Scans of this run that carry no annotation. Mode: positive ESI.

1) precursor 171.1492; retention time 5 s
over 50%	72.0450 89.0714 171.1493
15 to 50%	83.0859
4 to 15%	76.9456

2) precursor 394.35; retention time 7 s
over 50%	63.9296 394.3471
15 to 50%	63.9260
4 to 15%	93.9522 124.9321 233.0680 360.4372

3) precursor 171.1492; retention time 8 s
over 50%	72.0450 89.0715 171.1493
15 to 50%	83.0860
4 to 15%	66.0703

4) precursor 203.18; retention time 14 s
over 50%	63.9297
15 to 50%	203.1792
4 to 15%	63.9262 84.8705

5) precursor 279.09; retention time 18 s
over 50%	63.9333 149.0233
15 to 50%	279.0927
4 to 15%	150.0275 219.0576

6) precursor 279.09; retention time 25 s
over 50%	63.9299 149.0233
15 to 50%	279.0939
4 to 15%	57.0706

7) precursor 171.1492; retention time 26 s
over 50%	72.0450 89.0714 171.1488
4 to 15%	55.0549 83.0860

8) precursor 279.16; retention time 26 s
over 50%	149.0232

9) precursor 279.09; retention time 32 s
over 50%	149.0234
15 to 50%	279.0918
4 to 15%	68.0502 150.0268

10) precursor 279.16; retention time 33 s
over 50%	149.0232
15 to 50%	64.2092 64.2129
4 to 15%	68.2278 96.7670 171.7019

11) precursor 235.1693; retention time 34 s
over 50%	63.9338
15 to 50%	96.7740 235.1693
4 to 15%	83.5120 124.6980 157.2291 203.4897 232.4761

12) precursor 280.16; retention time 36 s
over 50%	149.0234
4 to 15%	65.8849 65.8881 71.0862 74.9606 92.9608 150.0266

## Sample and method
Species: Euphorbiaceae
Mass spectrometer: Q-Exactive Plus
Preparation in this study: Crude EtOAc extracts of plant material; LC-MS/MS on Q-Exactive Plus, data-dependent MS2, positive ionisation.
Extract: ethyl acetate
Material: plant crude extract
Method: Q-Exactive Plus, ddMS2, positive mode
Setting: New Caledonia
Title: New Caledonian Euphorbiaceae part2
